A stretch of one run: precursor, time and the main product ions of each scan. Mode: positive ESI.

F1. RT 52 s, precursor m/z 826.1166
188.0705 313
189.0729 49
205.0950 82
540.0042 44
622.0286 999
623.0321 159

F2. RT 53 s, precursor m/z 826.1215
188.0692 341
189.0740 42
205.0959 133
622.0292 999
623.0312 131

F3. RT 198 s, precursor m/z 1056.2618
99.0440 68
110.0649 60
145.0518 113
186.0781 68
408.0526 999
408.1128 99
409.0525 135
411.0753 65
552.0968 496
553.1006 193
554.0953 117
570.1059 145
714.1525 492
715.1548 152
716.1428 70
717.1595 67
726.8826 66
732.1542 95
743.1680 60
760.1414 73
860.2100 63
862.0551 61
872.3207 73
876.2028 522
877.2041 225
888.9359 66
1039.2889 78
1056.2615 398

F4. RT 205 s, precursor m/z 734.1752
123.0463 70
171.1137 65
271.1542 51
273.1137 53
300.1641 54
307.1042 57
321.1547 57
348.0872 404
349.0867 107
374.0649 444
390.0448 212
391.0511 81
408.0509 999
409.0600 328
410.0601 105
477.1216 75
485.6884 54
519.1001 53
544.6962 60
552.0952 121
568.2776 55
623.0341 53
623.2169 69
675.1392 54
686.2979 56
712.9238 63
732.1553 106
734.1791 208

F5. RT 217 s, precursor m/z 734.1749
348.0846 163
374.0591 73
390.0424 999
391.0474 172
408.0551 299
409.0573 65
534.0873 274
535.0859 84
552.0947 150
554.0930 41
734.1695 315

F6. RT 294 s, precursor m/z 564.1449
446.1144 46
505.1315 554
506.1338 148
507.1412 41
562.1486 29
564.1431 999

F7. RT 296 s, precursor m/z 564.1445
446.1189 31
503.1331 61
505.1298 706
506.1339 188
562.1516 50
564.1444 999

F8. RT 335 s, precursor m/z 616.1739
128.0698 40
142.9472 39
158.9102 44
163.0360 44
179.0657 39
207.0191 45
209.1163 37
223.1401 37
223.9167 58
229.2045 57
331.1834 39
433.3356 61
454.0735 43
456.7932 42
467.2183 48
474.0179 45
504.0569 49
505.9569 36
507.2164 36
555.1594 53
557.1599 412
558.1768 100
560.3009 43
584.6461 48
588.3244 45
589.5662 54
614.1910 71
616.1743 999

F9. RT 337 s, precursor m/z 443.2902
121.0637 77
145.0990 85
146.0213 60
161.2102 64
177.1373 55
181.0948 58
209.0761 52
211.8634 63
220.9128 65
244.9658 50
274.1310 63
278.2133 62
280.8889 60
281.1964 56
285.0350 52
293.1025 76
295.2435 89
328.2915 68
332.2273 83
338.3013 103
345.2473 56
370.1402 60
394.1497 58
398.8277 50
425.2727 66
443.2856 999

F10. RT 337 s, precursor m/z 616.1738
121.0327 54
135.0061 77
181.0205 56
231.1296 65
286.0814 68
300.1367 65
324.8656 97
379.8379 58
395.0520 54
417.0750 54
419.8903 62
420.3540 68
434.0784 56
438.9513 63
464.2542 54
473.2244 65
482.2230 61
483.0948 82
491.2562 63
519.2524 61
541.3034 114
544.1511 81
557.1619 426
558.2506 60
616.1762 999

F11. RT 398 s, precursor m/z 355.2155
107.9522 57
146.0003 53
158.9969 57
160.9974 61
174.9883 80
175.0722 56
193.1166 48
193.1425 49
202.0126 49
213.0402 48
215.0820 52
248.1003 53
252.8575 61
256.8431 53
261.1575 61
266.0221 57
269.0935 81
307.1915 54
311.3220 57
319.1896 130
321.2032 52
333.1488 68
335.1466 50
337.2061 999
338.2292 78
343.2948 53
353.2151 79
355.2176 522

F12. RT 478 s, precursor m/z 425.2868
85.0979 62
116.0517 70
120.0791 115
136.0640 56
136.9229 67
143.0591 50
152.9974 64
159.1201 50
166.0880 95
170.9695 49
176.9911 130
193.0643 49
208.8839 48
228.9850 61
231.0110 50
231.8482 70
259.0166 49
266.2781 87
276.0764 52
279.8937 55
301.7972 66
302.8196 49
322.8251 54
324.2682 118
344.1304 49
385.2562 53
386.2125 60
425.2870 999

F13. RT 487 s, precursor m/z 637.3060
147.1146 99
161.1309 41
239.0430 56
337.0238 449
393.0874 392
394.0885 80
469.1148 145
470.1098 54
525.1771 558
526.1827 140
581.2395 999
582.2437 299
583.2460 48
637.3021 320

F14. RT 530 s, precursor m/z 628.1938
167.0591 74
169.0382 75
207.0251 149
223.0621 490
224.0635 151
225.0392 357
267.0039 73
268.9722 88
281.0529 199
282.0464 123
285.0086 502
286.0225 106
299.0617 286
300.0578 138
303.0207 153
355.0693 999
356.0764 144
357.0689 207
359.0260 240
359.1132 58
371.0986 62
373.0835 197
373.2373 73
378.9183 64
429.0851 112
445.1227 58
559.5930 63
626.3882 57

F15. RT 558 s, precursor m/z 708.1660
115.9659 52
169.0329 42
184.0751 101
184.8886 43
185.8819 49
190.9016 51
266.9928 51
299.0581 60
343.0072 39
355.0717 52
356.0858 49
357.0608 98
359.0746 38
361.0254 59
362.0318 59
364.0372 40
421.9967 48
429.0972 86
488.9049 41
622.0230 45
677.1969 39
708.1651 999

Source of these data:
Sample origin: Mus musculus
Instrument: impact
Method: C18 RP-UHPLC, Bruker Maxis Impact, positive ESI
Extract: methanol-water (1:1)
Health: colorectal cancer
Material: caecum tissue
Study: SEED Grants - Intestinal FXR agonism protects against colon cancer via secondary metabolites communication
